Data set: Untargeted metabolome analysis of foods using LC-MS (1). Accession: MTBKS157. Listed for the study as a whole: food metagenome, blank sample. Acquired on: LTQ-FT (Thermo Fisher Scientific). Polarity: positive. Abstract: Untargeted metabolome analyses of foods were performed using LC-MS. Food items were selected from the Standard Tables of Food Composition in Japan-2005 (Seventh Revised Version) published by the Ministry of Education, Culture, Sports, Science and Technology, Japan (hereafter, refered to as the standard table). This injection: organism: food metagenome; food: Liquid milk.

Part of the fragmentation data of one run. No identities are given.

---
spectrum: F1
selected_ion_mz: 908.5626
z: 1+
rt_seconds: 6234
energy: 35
MZ: [341.2409, 477.3605, 520.6345, 551.5272, 756.5996, 787.4756, 816.6517, 822.6755, 847.3829, 891.2232]
h: [50, 26, 15, 17, 29, 100, 18, 26, 72, 41]

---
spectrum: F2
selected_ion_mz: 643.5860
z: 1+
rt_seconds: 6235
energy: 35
MZ: [355.3906, 405.2686, 493.1309, 498.5184, 523.1807, 595.4272, 613.0788, 613.6827, 626.9391, 627.5479]
h: [48, 36, 35, 45, 100, 41, 48, 31, 79, 50]

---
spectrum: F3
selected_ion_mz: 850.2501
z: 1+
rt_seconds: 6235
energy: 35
MZ: [283.1630, 323.3227, 329.1935, 465.3787, 611.4306, 782.6092, 803.9182, 814.5629, 832.0234, 832.7886]
h: [40, 20, 15, 16, 29, 36, 25, 63, 100, 50]

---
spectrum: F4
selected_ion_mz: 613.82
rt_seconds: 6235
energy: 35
MZ: [270.2224, 271.1193, 287.1267, 288.8391, 346.0601, 357.0952, 479.1758, 582.2281, 596.2361, 597.1879]
h: [8, 7, 8, 14, 7, 10, 13, 24, 100, 8]

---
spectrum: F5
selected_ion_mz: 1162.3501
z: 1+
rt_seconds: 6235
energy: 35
MZ: [443.5484, 1073.8057, 1145.7268]
h: [30, 100, 85]

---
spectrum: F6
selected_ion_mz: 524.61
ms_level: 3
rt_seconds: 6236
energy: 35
MZ: [271.3323, 290.0496, 296.2210, 406.4515, 508.6038]
h: [40, 10, 11, 32, 100]

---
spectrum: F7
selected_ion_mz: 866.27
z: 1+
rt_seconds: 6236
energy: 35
MZ: [355.0743, 356.1923, 417.1603, 430.1834, 552.4821, 707.6780, 744.0389, 804.5554, 805.5872, 848.2280]
h: [48, 26, 16, 34, 15, 17, 72, 16, 22, 100]

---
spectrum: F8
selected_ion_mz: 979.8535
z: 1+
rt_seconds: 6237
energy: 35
MZ: [572.8739, 667.4286, 695.7732, 835.7903, 855.5735, 962.1819]
h: [3, 3, 100, 11, 3, 5]

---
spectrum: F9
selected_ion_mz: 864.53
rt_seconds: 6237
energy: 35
MZ: [267.2633, 275.2306, 281.1741, 329.4026, 340.9834, 355.0013, 441.2982, 502.9714, 743.1034, 847.1232]
h: [14, 12, 11, 53, 33, 58, 45, 16, 67, 100]

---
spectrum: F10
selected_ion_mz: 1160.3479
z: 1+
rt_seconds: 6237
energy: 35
MZ: [342.2574, 372.1754, 557.9019, 563.4193, 692.3015, 740.9064, 905.8428, 1123.5640, 1124.1648, 1142.7091]
h: [15, 38, 36, 31, 33, 100, 23, 69, 66, 65]

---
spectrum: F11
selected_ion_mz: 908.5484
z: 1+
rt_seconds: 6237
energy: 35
MZ: [280.1862, 329.3590, 567.1398, 608.3899, 787.3356, 828.6290, 847.2558, 858.4265, 859.0344, 891.2704]
h: [19, 19, 25, 15, 48, 20, 17, 18, 14, 100]

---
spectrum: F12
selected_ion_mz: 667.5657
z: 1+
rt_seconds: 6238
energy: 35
MZ: [383.4445, 401.0240, 523.5647, 540.5078, 541.2573]
h: [26, 4, 100, 11, 39]

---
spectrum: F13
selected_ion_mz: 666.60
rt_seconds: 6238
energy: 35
MZ: [231.0163, 255.2621, 451.1741, 484.1907, 520.3614, 539.5040, 559.5295, 584.3377, 599.2654, 635.6821]
h: [48, 55, 91, 46, 60, 100, 45, 46, 88, 47]

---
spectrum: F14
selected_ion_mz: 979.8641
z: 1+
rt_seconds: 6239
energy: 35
MZ: [695.6347, 835.9622]
h: [100, 15]

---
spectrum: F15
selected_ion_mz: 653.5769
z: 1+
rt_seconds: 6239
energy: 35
MZ: [217.1425, 233.2048, 334.3038, 371.1424, 383.4717, 389.4109, 583.3713, 586.3600, 608.4101, 635.4056]
h: [43, 60, 38, 36, 100, 48, 48, 31, 66, 97]

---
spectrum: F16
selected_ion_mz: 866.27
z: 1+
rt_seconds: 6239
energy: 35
MZ: [281.0503, 281.9875, 354.9150, 357.1345, 428.9129, 709.0953, 743.6251, 744.3368, 848.2772, 849.0026]
h: [15, 19, 20, 23, 23, 15, 18, 27, 100, 27]

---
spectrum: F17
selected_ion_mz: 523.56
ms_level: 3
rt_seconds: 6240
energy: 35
MZ: [269.4017, 271.2704, 288.9315, 295.2229, 313.2031, 386.9828, 414.6410, 425.5430, 505.7410, 507.5786]
h: [6, 68, 17, 5, 5, 8, 4, 8, 5, 100]

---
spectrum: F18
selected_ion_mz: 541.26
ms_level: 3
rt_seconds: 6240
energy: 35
MZ: [413.0662]
h: [100]

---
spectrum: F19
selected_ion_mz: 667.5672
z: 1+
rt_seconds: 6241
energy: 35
MZ: [383.4444, 400.8569, 523.5396, 540.5683, 541.2973]
h: [20, 3, 100, 6, 36]

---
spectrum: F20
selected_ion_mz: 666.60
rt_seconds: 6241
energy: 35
MZ: [311.2628, 340.1472, 361.4339, 492.9701, 522.4905, 599.4223, 617.2797, 628.2997, 635.3811, 648.5396]
h: [68, 19, 18, 37, 56, 47, 43, 27, 41, 100]

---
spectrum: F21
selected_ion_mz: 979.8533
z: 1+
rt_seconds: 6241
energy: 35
MZ: [695.6822, 835.9156, 935.4589]
h: [100, 11, 6]

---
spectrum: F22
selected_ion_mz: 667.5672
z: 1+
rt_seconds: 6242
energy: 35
MZ: [383.4325, 384.3968, 523.5247, 524.7228, 525.6531, 540.7153, 541.9467, 542.7615, 543.3695, 638.4724]
h: [12, 14, 10, 100, 90, 6, 18, 16, 37, 9]

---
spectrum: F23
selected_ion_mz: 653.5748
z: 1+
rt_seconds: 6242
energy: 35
MZ: [200.9055, 265.0970, 369.3687, 383.3808, 401.3389, 407.1830, 421.1747, 473.1890, 586.2086, 604.5173]
h: [14, 20, 42, 100, 27, 18, 20, 23, 25, 23]

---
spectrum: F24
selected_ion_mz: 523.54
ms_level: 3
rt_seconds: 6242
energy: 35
MZ: [211.1017, 219.3112, 269.3220, 271.2325, 295.2609, 313.2739, 341.5137, 425.6438, 505.2619, 507.5839]
h: [5, 5, 6, 98, 26, 7, 7, 8, 4, 100]

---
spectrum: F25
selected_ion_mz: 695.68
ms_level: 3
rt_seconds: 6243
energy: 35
MZ: [371.1356, 373.0496, 614.7214, 666.1265]
h: [32, 60, 10, 100]

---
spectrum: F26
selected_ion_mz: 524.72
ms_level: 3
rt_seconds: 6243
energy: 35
MZ: [191.3323, 270.3806, 271.2596, 272.3644, 273.2085, 290.0866, 296.3585, 413.3150, 508.6514, 509.5867]
h: [5, 7, 31, 22, 37, 19, 24, 7, 61, 100]

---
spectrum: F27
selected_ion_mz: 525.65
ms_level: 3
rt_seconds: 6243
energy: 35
MZ: [216.1169, 272.2172, 272.9830, 296.2249, 313.8870, 327.3152, 427.6910, 489.4903, 509.6675]
h: [14, 40, 13, 14, 22, 18, 5, 10, 100]

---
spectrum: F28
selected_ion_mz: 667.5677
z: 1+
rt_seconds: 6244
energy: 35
MZ: [383.4741, 400.9144, 523.5567, 541.1272]
h: [19, 6, 100, 35]

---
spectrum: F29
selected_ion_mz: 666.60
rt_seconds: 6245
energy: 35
MZ: [367.3905, 517.7878, 543.3254, 568.7132, 599.1260, 617.6798, 630.2194, 635.6022, 648.4858, 649.7101]
h: [37, 41, 42, 60, 74, 71, 100, 42, 84, 81]

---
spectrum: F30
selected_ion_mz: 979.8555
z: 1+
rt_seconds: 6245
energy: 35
MZ: [695.7172, 835.8569]
h: [100, 10]

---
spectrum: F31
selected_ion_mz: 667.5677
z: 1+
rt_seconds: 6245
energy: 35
MZ: [383.3990, 459.3725, 523.6920, 524.6097, 525.6588, 542.0176, 543.0676, 543.7842, 563.3053, 565.8805]
h: [8, 6, 16, 100, 100, 45, 49, 8, 7, 7]

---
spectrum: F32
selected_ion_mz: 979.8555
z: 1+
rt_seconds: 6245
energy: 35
MZ: [625.7740, 695.7509, 696.7468, 712.3981, 835.8618, 836.9154, 842.0078, 963.4459]
h: [4, 96, 100, 4, 7, 24, 7, 8]

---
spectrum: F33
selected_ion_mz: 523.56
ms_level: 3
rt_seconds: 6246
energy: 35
MZ: [193.0448, 250.5363, 271.2336, 285.4728, 289.1215, 295.1149, 311.0264, 312.0651, 327.3639, 507.5176]
h: [6, 4, 78, 4, 29, 13, 5, 6, 4, 100]

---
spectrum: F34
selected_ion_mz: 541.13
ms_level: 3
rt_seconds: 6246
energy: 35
MZ: [420.0135]
h: [100]

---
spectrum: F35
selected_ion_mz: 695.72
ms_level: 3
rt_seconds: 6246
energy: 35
MZ: [327.4294, 369.5280, 371.3912, 373.2982, 391.2750, 409.8929, 625.7418, 663.9803]
h: [9, 12, 44, 100, 14, 11, 41, 31]

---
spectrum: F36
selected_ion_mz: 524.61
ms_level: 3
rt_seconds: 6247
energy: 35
MZ: [229.4883, 271.3029, 273.0852, 288.7751, 290.1938, 311.2034, 313.6339, 331.1705, 508.5472, 509.6169]
h: [10, 50, 50, 14, 12, 13, 9, 16, 100, 12]

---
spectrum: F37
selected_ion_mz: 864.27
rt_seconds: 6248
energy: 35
MZ: [280.9030, 355.0272, 373.2774, 429.0552, 444.7818, 503.0805, 637.2967, 743.5267, 814.6130, 847.2776]
h: [30, 31, 19, 47, 30, 25, 18, 44, 18, 100]

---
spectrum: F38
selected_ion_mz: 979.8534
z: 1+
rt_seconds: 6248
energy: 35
MZ: [281.1768, 325.0066, 354.9390, 429.2159, 695.8523, 696.8522, 778.2665, 836.0128, 836.8267]
h: [4, 4, 5, 6, 75, 100, 4, 4, 12]

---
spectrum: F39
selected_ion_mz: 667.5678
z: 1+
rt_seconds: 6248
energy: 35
MZ: [385.4111, 401.4585, 523.4909, 524.5659, 525.4962, 541.3262, 542.4277, 543.2146, 565.0808, 638.1282]
h: [14, 5, 21, 53, 100, 6, 36, 33, 5, 4]

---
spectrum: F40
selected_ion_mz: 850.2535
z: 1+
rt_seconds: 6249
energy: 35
MZ: [315.7611, 328.9392, 387.2668, 429.0592, 585.7689, 735.9666, 748.8121, 814.7880, 831.6546, 832.4016]
h: [12, 12, 19, 29, 15, 12, 18, 33, 44, 100]

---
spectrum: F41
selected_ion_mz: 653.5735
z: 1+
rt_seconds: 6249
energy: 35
MZ: [200.8647, 265.2354, 299.0928, 333.3492, 383.1902, 389.6553, 579.4540, 593.5156, 635.3759, 636.6702]
h: [19, 26, 23, 19, 78, 17, 26, 33, 100, 60]

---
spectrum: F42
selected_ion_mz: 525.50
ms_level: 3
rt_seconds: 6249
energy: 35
MZ: [143.9391, 168.9209, 241.2530, 270.1731, 272.2256, 273.1613, 291.1359, 297.3479, 314.9921, 509.7151]
h: [34, 7, 15, 13, 30, 23, 28, 20, 8, 100]

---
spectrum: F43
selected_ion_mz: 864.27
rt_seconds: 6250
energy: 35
MZ: [281.2898, 355.1205, 371.0795, 429.3216, 503.0760, 507.3345, 527.5533, 743.4304, 814.6031, 847.4672]
h: [60, 74, 16, 21, 21, 18, 24, 100, 18, 71]

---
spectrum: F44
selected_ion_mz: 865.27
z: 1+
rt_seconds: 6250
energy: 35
MZ: [265.1433, 281.0883, 354.9399, 356.3674, 477.0881, 518.8960, 743.3014, 744.2073, 847.2540, 848.4498]
h: [18, 27, 48, 35, 19, 24, 61, 28, 100, 42]

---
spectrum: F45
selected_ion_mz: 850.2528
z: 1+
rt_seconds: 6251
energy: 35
MZ: [245.0275, 267.2377, 355.1015, 506.0091, 656.2612, 703.5356, 709.0034, 814.4793, 831.6679, 832.3743]
h: [9, 11, 39, 16, 9, 9, 19, 37, 23, 100]

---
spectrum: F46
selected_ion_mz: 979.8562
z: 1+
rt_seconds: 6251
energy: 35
MZ: [334.9677, 368.7620, 477.5675, 695.7251, 696.6560, 817.0431, 837.1604, 921.2957, 935.3640, 961.8491]
h: [7, 16, 22, 56, 100, 10, 8, 7, 18, 16]

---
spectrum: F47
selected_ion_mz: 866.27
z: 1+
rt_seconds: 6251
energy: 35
MZ: [330.8051, 341.0725, 355.1056, 356.0841, 370.9654, 446.0736, 504.1033, 504.8431, 744.2071, 848.2971]
h: [25, 32, 29, 25, 24, 23, 28, 33, 55, 100]

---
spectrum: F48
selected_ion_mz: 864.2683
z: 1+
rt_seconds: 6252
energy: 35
MZ: [281.1217, 355.1864, 429.1293, 445.1172, 611.5794, 721.3491, 743.2756, 814.6144, 832.3141, 847.2688]
h: [68, 31, 17, 48, 26, 19, 18, 15, 26, 100]

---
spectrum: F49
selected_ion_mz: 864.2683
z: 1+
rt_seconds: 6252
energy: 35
MZ: [251.1456, 281.1921, 370.9330, 446.1353, 743.1420, 744.1737, 797.9540, 833.5823, 847.3598, 848.3739]
h: [15, 18, 16, 13, 43, 18, 18, 14, 100, 23]

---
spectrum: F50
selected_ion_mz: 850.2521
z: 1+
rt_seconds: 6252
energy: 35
MZ: [355.1910, 369.7578, 486.4941, 517.7032, 577.8360, 701.9099, 759.0977, 792.9346, 820.8174, 833.5196]
h: [92, 46, 67, 40, 41, 55, 100, 40, 36, 64]

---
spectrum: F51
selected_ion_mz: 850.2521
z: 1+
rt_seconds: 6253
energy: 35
MZ: [270.0670, 355.2410, 437.7695, 504.8881, 523.4596, 600.8013, 631.3198, 802.9241, 816.4383, 834.1324]
h: [55, 57, 100, 44, 60, 79, 42, 34, 69, 69]

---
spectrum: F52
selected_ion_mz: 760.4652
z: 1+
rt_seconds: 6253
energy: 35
MZ: [300.0095, 373.2422, 397.2083, 441.3712, 504.5175, 639.3154, 672.3951, 698.9478, 741.6346, 743.2053]
h: [3, 4, 3, 3, 4, 13, 4, 4, 8, 100]

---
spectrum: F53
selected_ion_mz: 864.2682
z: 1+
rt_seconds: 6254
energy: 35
MZ: [267.0779, 355.0865, 356.1533, 415.1871, 428.8493, 477.0981, 563.9922, 743.1163, 847.4810, 848.2638]
h: [21, 35, 22, 15, 17, 16, 13, 55, 100, 16]

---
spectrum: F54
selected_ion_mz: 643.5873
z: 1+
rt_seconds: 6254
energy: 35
MZ: [340.0823, 355.1484, 370.1854, 372.2366, 490.4250, 507.7733, 508.4071, 576.4146, 612.1653, 626.0400]
h: [100, 61, 47, 53, 76, 68, 89, 67, 99, 87]

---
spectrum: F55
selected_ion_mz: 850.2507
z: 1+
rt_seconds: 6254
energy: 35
MZ: [266.9218, 370.8480, 504.0176, 520.1652, 720.0861, 755.3732, 779.3947, 801.5158, 833.4717, 834.0874]
h: [43, 42, 38, 25, 37, 70, 100, 63, 63, 20]

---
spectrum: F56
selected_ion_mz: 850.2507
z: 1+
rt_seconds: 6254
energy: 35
MZ: [372.3314, 444.9042, 484.9072, 541.5086, 757.1967, 790.8058, 798.3600, 802.4854, 816.8591, 834.2545]
h: [68, 27, 42, 47, 46, 32, 28, 100, 53, 67]

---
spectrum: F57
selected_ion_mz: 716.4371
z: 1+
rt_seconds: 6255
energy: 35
MZ: [329.0784, 463.3771, 567.4714, 595.4326, 611.1495, 611.9818, 636.0510, 685.4241, 697.7308, 699.3329]
h: [7, 4, 4, 17, 4, 5, 4, 5, 7, 100]

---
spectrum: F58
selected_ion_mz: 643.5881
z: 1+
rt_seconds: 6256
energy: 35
MZ: [287.0111, 289.0617, 328.2149, 508.3036, 527.0917, 550.4283, 594.4436, 595.2613, 612.3135, 626.3629]
h: [17, 20, 18, 24, 35, 30, 56, 18, 63, 100]

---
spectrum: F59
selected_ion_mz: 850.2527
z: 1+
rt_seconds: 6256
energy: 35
MZ: [344.7951, 356.1652, 499.4755, 503.3535, 531.3152, 668.1970, 722.7034, 769.3016, 816.8112, 833.5172]
h: [61, 35, 81, 32, 36, 37, 100, 14, 85, 52]

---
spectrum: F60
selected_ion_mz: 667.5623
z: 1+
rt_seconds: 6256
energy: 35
MZ: [383.3858, 389.9678, 523.6465, 524.5509, 541.5626, 542.2512, 544.6661, 583.4255, 637.2846, 650.3860]
h: [39, 8, 54, 100, 25, 10, 15, 8, 32, 16]
